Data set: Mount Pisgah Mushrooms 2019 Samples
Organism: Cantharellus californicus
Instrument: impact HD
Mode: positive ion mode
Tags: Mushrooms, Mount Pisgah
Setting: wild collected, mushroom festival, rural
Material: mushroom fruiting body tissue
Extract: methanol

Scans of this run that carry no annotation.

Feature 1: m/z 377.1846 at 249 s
mz	abundance
119.0624	10
131.0642	9
147.0972	10
149.0757	11
151.0895	11
153.0321	23
163.0930	11
166.0635	9
192.0877	12
199.0905	11
245.1017	46
249.0953	24
271.1180	11
285.1350	17
289.0934	21
303.1441	12
313.1663	16
314.1692	9
327.1467	263
328.1489	43
329.1508	9
343.1422	20
345.1582	17
357.1557	11
359.1732	102
360.1774	21
375.1695	96
377.1846	999

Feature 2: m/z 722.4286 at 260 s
mz	abundance
107.0242	77
121.0779	86
135.0943	67
145.0803	110
149.0755	117
163.0917	142
173.0771	186
181.1050	62
191.0888	132
209.1002	180
291.1842	104
303.1847	173
347.1767	69
367.2369	140
368.2391	69
373.2662	184
375.2075	186
376.2088	59
377.1846	98
381.2170	70
409.2490	195
410.2511	53
414.2200	75
538.3152	137
702.4026	83
719.3859	79
720.4136	146
722.4292	999

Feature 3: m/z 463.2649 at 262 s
mz	abundance
95.0601	400
105.0457	395
109.0761	745
117.0459	494
119.0615	595
121.0776	493
123.0572	477
125.0721	491
131.0629	474
133.0782	771
135.0949	449
145.0800	410
147.0603	404
149.0752	921
157.0808	434
161.0754	650
163.0905	554
189.1073	380
273.1738	999
275.1886	446
277.1665	453
278.2002	422
291.1829	845
350.1853	671
409.2295	681
427.2440	662
427.2760	380
445.2866	545

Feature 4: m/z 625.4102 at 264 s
mz	abundance
95.0592	32
119.0615	29
123.0208	40
123.0574	30
133.0780	34
137.0739	34
151.0915	33
155.0863	185
156.0898	56
173.0768	33
275.1888	31
279.2202	37
287.1532	36
293.1995	215
294.2032	160
303.1495	33
305.1638	42
311.2115	42
312.2141	35
317.1628	75
331.1792	63
475.9885	30
477.9870	52
540.0045	123
558.0130	43
609.3439	27
622.0293	999
623.0318	239

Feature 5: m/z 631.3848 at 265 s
mz	abundance
119.0618	56
137.0746	57
145.0793	83
149.0748	81
155.0868	89
163.0917	119
173.0769	125
173.0949	57
191.0885	82
209.1011	73
273.1718	151
287.1511	67
289.1685	65
291.1843	217
305.1641	97
326.2224	88
327.1475	398
331.1788	999
332.1815	83
367.2185	57
385.2290	61
395.2146	69
403.2409	82
413.2260	134
431.2373	83
611.3601	57
613.3737	70
629.3600	61

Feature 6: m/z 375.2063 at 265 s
mz	abundance
95.0600	30
107.0603	32
119.0612	34
125.0491	112
126.0322	64
149.0751	42
163.0925	33
173.0802	29
176.0903	33
191.1011	40
208.1272	126
209.1120	526
210.1110	69
218.1137	204
219.0979	78
229.0598	31
274.1750	37
275.1634	340
276.1671	66
292.1912	723
293.1766	490
294.1764	78
302.1756	999
303.1768	134
343.2181	35
358.2415	146
359.2469	26
375.2057	145

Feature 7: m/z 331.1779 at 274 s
mz	abundance
81.0058	72
105.0447	30
109.0041	50
125.0721	39
133.0785	20
139.0171	92
145.0799	42
161.0397	23
163.0913	44
193.1044	36
207.0823	999
208.0857	88
223.0493	24
241.0596	27
259.0718	24
305.1604	20
331.1782	941

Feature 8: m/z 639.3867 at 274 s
mz	abundance
125.0730	22
207.0826	160
331.1788	999
332.1817	275
333.1847	35
335.2099	26

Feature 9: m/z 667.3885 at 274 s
mz	abundance
125.0731	91
149.0753	41
161.0780	21
163.0914	36
173.0772	28
191.0888	25
273.1720	24
289.1680	65
291.1835	109
292.1881	22
293.2006	21
307.1785	48
329.1617	73
331.1782	81
345.1578	20
356.2327	41
359.1745	105
360.1806	29
361.1906	999
362.1939	128
363.2027	64
369.1866	23
371.2011	25
449.2280	31
613.3561	21
631.3665	44
667.3826	111

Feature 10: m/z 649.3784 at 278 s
mz	abundance
123.0572	21
145.0795	25
149.0748	39
163.0922	38
173.0768	34
209.1009	23
273.1727	29
289.1675	21
291.1840	66
331.1775	23
333.1947	37
334.1980	33
335.2100	999
336.2135	201
337.2206	54
343.1790	40
345.1589	21
359.1748	35
361.1902	30
449.2309	64
613.3582	26
631.3679	107
632.3683	46

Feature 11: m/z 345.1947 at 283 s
mz	abundance
81.0434	37
83.0590	24
91.0278	49
93.0411	32
97.0740	46
99.0544	21
105.0439	27
107.0622	47
109.0766	30
117.0467	24
121.0403	23
131.0631	28
133.0783	36
137.0739	19
145.0810	20
147.0932	23
149.0758	38
153.0691	20
157.0783	25
159.0600	19
161.0757	25
189.0919	21
223.0163	19
275.1896	26
293.1960	20
313.1654	21
343.1758	39
345.1945	999

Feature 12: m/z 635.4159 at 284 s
mz	abundance
121.0771	36
125.0732	75
145.0802	33
147.0959	31
149.0755	61
149.1112	43
151.0905	58
163.0920	58
165.1078	184
173.0767	61
187.0939	32
191.0887	33
193.1050	33
209.1004	48
209.1370	134
211.1168	38
223.1535	86
235.1184	39
291.1842	50
293.1987	61
313.1678	35
329.1630	69
331.1784	138
333.1932	40
345.1583	999
346.1617	211
357.2343	80
375.2451	90

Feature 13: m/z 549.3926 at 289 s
mz	abundance
95.0590	140
145.0783	155
157.0804	138
169.0818	200
181.0823	216
183.0994	162
195.0994	183
197.1151	159
209.1148	211
221.1172	194
223.1331	220
235.1342	174
237.1498	142
249.1491	159
263.1709	133
325.2103	122
337.2660	131
339.2235	121
350.1909	164
351.2227	212
365.2357	123
407.2894	215
450.2452	166
531.3802	232
546.3066	140
547.2863	293
547.3218	322
549.3904	999

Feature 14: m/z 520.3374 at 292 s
mz	abundance
86.0694	54
104.0818	261
124.9768	64
184.0551	999
185.0583	56
258.0963	25
337.2644	30
502.3253	38
520.3370	137

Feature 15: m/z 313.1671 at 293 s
mz	abundance
79.0275	65
81.0416	89
83.0575	60
91.0278	71
93.0436	96
95.0599	149
105.0456	64
107.0613	69
109.0404	66
119.0627	61
121.0778	63
125.0722	65
129.0472	69
131.0641	62
133.0787	89
135.0949	70
147.0591	112
149.1121	71
171.0611	133
187.0943	925
188.0958	73
199.0950	182
209.1168	93
213.1112	135
227.1269	86
293.1999	999
294.2029	197
313.1667	657

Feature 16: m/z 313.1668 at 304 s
mz	abundance
79.0251	237
81.0425	223
91.0281	314
93.0433	304
95.0593	271
105.0439	278
107.0608	248
109.0765	122
117.0439	150
119.0613	194
121.0793	283
123.0568	292
125.0729	141
131.0640	197
135.0946	235
137.0072	118
145.0814	140
146.0836	116
147.0888	135
149.0782	212
161.0765	151
163.0890	184
164.0946	133
203.0424	142
273.1702	117
279.1130	124
291.1850	139
313.1659	999

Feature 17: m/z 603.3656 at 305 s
mz	abundance
99.0538	30
133.0780	23
135.0941	25
145.0802	26
147.0958	27
149.0742	23
151.0908	50
161.1125	23
163.0924	37
165.1083	21
259.1925	27
273.1723	65
274.1749	33
275.1871	34
277.2015	46
291.1843	44
291.2192	26
313.1670	999
314.1701	185
315.1826	300
316.1869	40
349.2255	20
601.3462	38

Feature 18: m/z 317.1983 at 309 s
mz	abundance
91.0286	30
93.0436	33
95.0590	37
105.0438	52
108.0192	23
109.0765	22
115.0311	21
117.0463	33
123.0227	47
131.0642	21
133.0797	35
135.0574	41
135.0923	49
138.9846	23
147.0578	22
155.0649	24
161.0744	26
161.1115	26
163.0580	29
163.0932	57
171.0123	41
175.0574	30
183.0967	23
203.0393	27
211.0482	24
287.1514	40
291.1488	36
317.1983	999

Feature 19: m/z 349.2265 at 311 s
mz	abundance
69.0413	22
81.0076	25
93.0459	32
105.0429	29
107.0646	32
109.0756	22
119.0613	32
123.0576	27
125.0716	25
131.0630	34
135.0583	21
135.0935	56
145.0791	35
147.0967	26
153.1107	25
163.0900	28
179.0652	25
183.0970	25
185.1155	26
210.0960	21
237.1485	28
252.1747	38
259.1086	23
289.1663	25
291.2139	27
305.1588	23
347.2023	34
349.2254	999

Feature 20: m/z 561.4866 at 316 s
mz	abundance
81.0426	69
95.0599	130
97.0744	71
109.0760	139
121.0782	55
123.0933	62
135.0952	69
149.1113	54
173.1130	56
181.1041	53
195.1214	93
293.2350	79
307.2519	138
321.2690	121
405.3648	74
419.3799	100
420.3876	54
431.3836	85
433.3960	102
435.3404	58
449.3584	110
463.3730	59
525.4644	56
543.4785	143
544.4756	56
559.3205	61
559.4737	92
561.4862	999

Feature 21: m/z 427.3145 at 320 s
mz	abundance
86.0688	531
132.0793	635
133.0784	511
143.0641	401
145.0794	638
147.0959	490
157.0800	654
159.0965	486
173.0756	723
185.1146	427
187.0944	579
189.1092	405
191.0871	398
197.1155	483
199.1291	525
209.1156	406
211.1326	419
213.1118	438
227.1267	455
237.1491	467
239.1655	446
257.1747	518
267.1621	599
285.1727	589
363.2953	476
381.3065	999
391.2927	549
409.3039	627

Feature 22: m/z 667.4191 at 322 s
mz	abundance
95.0597	39
116.0491	41
123.0578	44
124.9767	32
125.0717	33
184.0551	999
185.0589	59
293.2019	41
319.2153	131
329.1618	38
335.2110	36
345.1603	37
345.1943	364
346.1960	94
359.1380	80
359.1719	40
361.1872	49
369.1965	70
370.2253	53
371.2118	300
372.2170	93
373.1878	45
373.2213	33
374.2549	33
375.1652	61
375.2029	49
377.1887	50
665.3638	225

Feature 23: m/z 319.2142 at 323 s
mz	abundance
79.0266	75
81.0414	55
91.0275	70
93.0431	100
95.0591	41
107.0579	56
119.0618	78
121.0395	40
123.0167	59
123.0560	43
125.0020	42
128.0388	46
129.0467	51
133.0410	45
135.0582	51
135.0944	73
143.0689	48
145.0789	48
157.0812	53
159.0957	58
161.0761	48
173.0759	64
191.0887	48
193.1041	67
229.0633	43
287.1527	71
303.2265	46
319.2140	999

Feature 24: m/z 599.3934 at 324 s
mz	abundance
107.0244	201
121.0773	185
131.0622	81
135.0946	207
145.0431	80
145.0802	334
149.0753	164
151.0911	999
152.0947	96
155.0648	128
163.0915	556
165.1074	365
173.0767	775
174.0801	101
181.1041	175
191.0886	474
193.1048	229
209.1010	602
210.1039	94
273.1730	115
279.2187	79
291.1834	661
292.1879	120
329.2389	158
357.2334	429
358.2376	121
375.2459	782
376.2496	174

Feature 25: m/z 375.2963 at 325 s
mz	abundance
69.0410	59
155.0644	51
157.0808	329
158.0844	72
169.0815	46
182.0892	68
183.0986	73
185.1121	46
195.0986	248
196.1058	55
197.1155	130
207.1009	103
208.1077	143
209.1160	298
210.1219	73
211.1315	138
221.1176	129
222.1230	96
223.1320	287
234.1255	142
235.1331	481
236.1390	107
249.1496	619
250.1570	628
251.1642	420
252.1694	66
291.2001	45
375.2966	999

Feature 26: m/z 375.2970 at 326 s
mz	abundance
69.0418	144
81.0426	137
93.0436	140
105.0459	132
133.0771	127
155.0633	111
157.0803	552
183.0983	155
195.0986	337
196.1059	141
197.1160	173
207.1017	225
208.1063	229
209.1163	410
210.1225	139
211.1315	176
221.1171	195
222.1246	176
223.1332	276
224.1394	119
234.1264	215
235.1317	766
236.1410	188
249.1496	910
250.1581	763
251.1648	454
252.1673	163
375.2953	999

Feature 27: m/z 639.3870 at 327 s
mz	abundance
195.0806	33
207.0829	169
208.0860	34
293.1982	34
313.1661	46
315.1803	34
319.2151	66
327.1465	31
331.1783	988
332.1828	191
333.1906	31
335.2099	111
343.1788	46
345.1558	83
345.1888	33
347.1747	199
363.1700	181
364.1724	35
365.1836	58
455.2720	268
456.2739	68
459.3027	52
497.2808	31
503.2962	38
567.3250	51
636.3520	44
637.3728	342
639.3881	999

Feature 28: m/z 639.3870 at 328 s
mz	abundance
163.0918	59
181.1036	49
207.0819	145
277.2037	56
283.1405	46
293.2004	62
313.1669	73
315.1818	77
319.2156	72
331.1779	380
332.1825	74
333.1940	46
335.2105	134
345.1585	180
347.1736	654
348.1786	138
363.1679	78
365.1873	169
455.2726	108
456.2751	45
459.3034	66
521.3754	66
539.3918	160
540.3968	46
619.3601	49
636.3566	69
637.3654	839
639.3864	999

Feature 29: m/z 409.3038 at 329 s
mz	abundance
105.0451	437
107.0602	500
121.0773	426
131.0621	999
143.0637	521
145.0796	795
157.0811	752
159.0959	574
171.0969	599
181.0827	462
183.0988	963
185.1137	726
195.0993	566
197.1150	935
199.1322	465
209.1156	659
211.1316	520
223.1331	751
235.1321	452
237.1495	819
238.1549	489
239.1302	406
239.1639	564
247.1347	465
363.2969	635
381.3064	483
391.2908	855
409.3012	793

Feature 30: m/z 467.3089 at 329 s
mz	abundance
106.0402	75
116.0253	58
134.0376	957
135.0404	62
449.2960	26
465.2901	27
467.3089	999

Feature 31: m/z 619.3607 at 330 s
mz	abundance
149.0741	21
287.1523	23
289.1672	21
291.1848	24
305.1649	23
307.1787	25
313.1643	31
315.1820	60
319.2143	66
321.2302	999
322.2332	194
323.2372	25
327.1465	84
331.1747	25
331.9402	23
343.2125	32
393.9653	65
413.9707	35
415.9673	44
455.9829	60
475.9889	64
477.9846	107
540.0032	309
558.0133	105
601.3468	28
603.3589	26
617.3461	43
619.3609	289

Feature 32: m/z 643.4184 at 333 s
mz	abundance
207.0826	193
208.0865	24
277.2032	22
317.1990	24
321.2304	23
331.1785	412
332.1812	128
333.1910	28
335.2102	661
336.2140	166
343.2135	112
344.2148	21
345.2293	106
346.2348	30
347.1743	266
348.1772	58
455.2692	48
456.2757	86
457.2817	24
459.3040	217
460.3071	60
461.3181	21
515.2953	19
622.3796	25
625.4081	23
640.3911	306
641.3997	266
643.4185	999

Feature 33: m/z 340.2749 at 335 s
mz	abundance
69.0409	50
81.0429	40
83.0572	64
91.0275	43
95.0618	78
97.0742	66
109.0757	96
111.0554	45
114.1039	65
121.0769	54
133.0777	64
137.0725	87
137.1100	45
142.1388	57
147.0970	55
149.0766	53
151.0913	41
161.1108	38
182.1357	123
259.1551	79
263.2237	100
280.2508	837
281.2548	126
283.2488	44
298.2619	999
299.2639	186
322.2616	52
340.2741	319

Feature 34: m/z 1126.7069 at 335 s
mz	abundance
213.0711	166
256.2137	225
284.2097	551
312.1456	178
401.2335	144
413.2605	130
496.2994	778
497.3024	220
514.3172	155
532.3309	326
567.3759	154
595.3698	999
596.3723	328
613.3843	167
631.4032	155
696.4289	166
708.4565	169
714.4406	567
715.4457	202
726.4665	173
795.4912	128
825.4772	153
843.4860	598
844.4901	238
908.5753	140
1108.6946	486
1109.6985	323
1126.7059	957

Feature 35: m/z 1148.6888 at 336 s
mz	abundance
291.1847	6
496.2956	5
497.3029	5
582.8268	36
583.3272	22
583.8272	10
584.3234	5
595.3729	8
596.3727	7
621.3789	9
653.3824	5
655.4072	5
714.4349	5
736.4282	9
844.4910	6
1035.6067	8
1109.6909	5
1110.7024	6
1126.7117	7
1127.7067	10
1128.7025	10
1130.6902	5
1148.6880	999

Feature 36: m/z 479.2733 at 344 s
mz	abundance
79.0248	14
107.0607	13
109.0769	22
131.0634	13
133.0788	13
145.0787	25
155.0648	13
185.1126	22
197.0643	13
229.0674	24
251.0345	44
252.0384	18
257.1749	16
307.0953	28
308.0998	18
325.2039	148
326.2071	45
353.2002	154
354.2034	40
355.2145	17
363.1651	15
364.1688	14
371.1628	13
371.2110	506
372.2144	155
373.2203	30
477.3426	14
479.2728	999

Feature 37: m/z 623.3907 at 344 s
mz	abundance
207.0825	316
313.1679	74
315.1825	293
316.1834	57
331.1776	607
331.9438	81
332.1812	120
335.2085	53
345.1583	70
347.1745	71
351.9512	62
393.9633	133
413.9685	108
415.9668	82
439.2745	234
440.2811	80
455.9802	145
475.9874	175
477.9854	281
478.9831	51
525.3747	100
526.3788	58
540.0042	712
541.0031	85
558.0150	240
605.3794	147
621.3780	280
623.3913	999

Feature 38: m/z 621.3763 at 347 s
mz	abundance
313.1666	34
347.1738	999
348.1769	207
349.1793	27
393.9617	28
455.9839	31
475.9863	32
477.9850	62
540.0041	150
541.0059	22
558.0137	56
619.4361	22
621.3764	246

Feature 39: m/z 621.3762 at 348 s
mz	abundance
347.1738	999
348.1773	177
349.1799	30
477.9864	34
540.0043	91
558.0148	28
619.3603	35
621.3755	201

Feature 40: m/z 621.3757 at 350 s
mz	abundance
163.0910	37
207.0819	47
289.9329	41
290.9150	40
313.1666	227
315.1833	58
321.1573	48
327.1472	52
331.1780	82
331.9437	45
347.1740	999
348.1775	188
349.1820	49
351.9505	39
393.9658	136
395.9589	38
413.9715	85
415.9667	92
437.2615	96
455.9828	103
457.9792	41
475.9937	133
477.9851	213
540.0025	639
541.0074	88
558.0154	234
619.3594	149
621.3767	618

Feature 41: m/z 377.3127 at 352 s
mz	abundance
81.0429	44
93.0444	40
95.0597	45
107.0606	62
109.0762	38
121.0776	52
135.0949	42
142.0559	63
149.1110	113
155.0646	57
157.0808	999
158.0842	109
159.0965	530
160.1000	51
171.0975	113
183.0972	60
185.1142	37
195.0996	35
197.1145	84
199.1314	49
209.1166	43
211.1313	62
225.1473	48
237.1489	66
251.1655	100
252.1728	106
253.1797	92
377.3124	681

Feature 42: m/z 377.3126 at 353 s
mz	abundance
69.0404	73
95.0590	70
107.0610	81
142.0566	79
149.1107	101
155.0638	70
157.0804	999
158.0852	127
159.0963	575
160.0995	57
171.0983	77
183.0980	110
195.0990	116
197.1140	89
209.1154	146
211.1317	116
221.1146	61
223.1335	118
225.1497	59
235.1330	125
237.1462	92
249.1498	172
250.1571	165
251.1647	229
252.1724	98
253.1805	78
375.2969	249
377.3129	499

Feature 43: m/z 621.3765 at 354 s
mz	abundance
347.1738	999
348.1770	206
349.1808	30
475.9904	20
477.9863	30
540.0037	85
558.0159	22
621.3768	61

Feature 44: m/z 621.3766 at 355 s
mz	abundance
207.0825	58
289.9317	25
291.1847	24
313.1672	154
314.1693	34
315.1821	54
331.1779	137
331.9445	34
347.1737	999
348.1779	219
349.1795	33
351.9514	21
393.9645	72
413.9686	37
415.9653	38
437.2610	84
438.2659	27
439.2776	25
455.9828	58
475.9885	68
477.9842	115
521.3796	35
540.0037	295
541.0034	40
558.0144	85
619.3577	42
621.3766	273

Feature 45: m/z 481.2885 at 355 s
mz	abundance
355.2157	431
356.2201	86
357.2229	11
373.2298	18
481.2886	999

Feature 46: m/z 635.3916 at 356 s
mz	abundance
107.0255	59
135.0954	104
137.0736	65
145.0810	77
159.0971	81
221.1003	127
291.1826	85
305.1643	194
313.2611	84
315.1851	102
319.2143	66
323.1693	72
327.1472	59
329.1620	168
330.1640	79
343.1799	298
345.1933	62
347.1736	61
359.1718	242
360.1749	107
361.1519	73
361.1906	353
363.1689	122
535.3950	61
632.4566	252
633.3791	999
633.4619	429
635.3893	832

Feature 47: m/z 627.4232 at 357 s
mz	abundance
207.0832	247
208.0851	22
301.2031	25
313.1666	23
314.1691	11
315.1834	14
317.2001	46
319.2138	419
320.2180	92
321.2224	17
331.1789	473
332.1819	112
333.1909	22
335.2102	29
345.1566	32
347.1750	15
441.2925	20
443.3066	236
444.3116	61
445.3157	11
531.3995	13
609.4116	70
610.4111	21
611.4319	16
624.0319	36
624.3988	27
625.4060	263
627.4233	999

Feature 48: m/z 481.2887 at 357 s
mz	abundance
355.2157	400
356.2196	84
357.2202	16
373.2241	11
479.2963	9
481.2884	999

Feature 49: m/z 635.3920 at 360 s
mz	abundance
317.1985	6
327.1468	12
341.1653	7
359.1382	6
359.1749	23
363.1695	6
603.3661	10
632.4573	11
633.3766	34
633.4643	17
635.3918	999

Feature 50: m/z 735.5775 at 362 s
mz	abundance
144.0809	50
162.0914	34
184.0590	25
201.1173	23
236.1353	278
237.1385	25
263.2212	37
291.1824	28
337.2597	69
339.2857	27
340.2840	27
379.2746	999
380.2770	231
381.2800	34
456.3619	121
459.1924	31
465.3470	35
474.3755	733
475.3781	157
480.3613	59
481.3716	27
498.3751	324
499.3741	77
500.3831	35
599.5034	106
616.5075	31
733.3898	30
733.4725	44

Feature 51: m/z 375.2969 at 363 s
mz	abundance
95.0598	37
142.0557	50
157.0814	170
181.0829	44
183.0988	64
195.1004	177
196.1028	56
197.1147	107
207.0996	77
208.1072	75
209.1142	182
210.1199	81
219.1024	48
221.1167	73
222.1221	54
223.1326	198
224.1385	62
225.1490	41
234.1254	52
235.1327	354
249.1489	519
250.1566	561
251.1640	300
252.1688	59
263.1664	38
276.1671	38
277.1860	38
375.2975	999
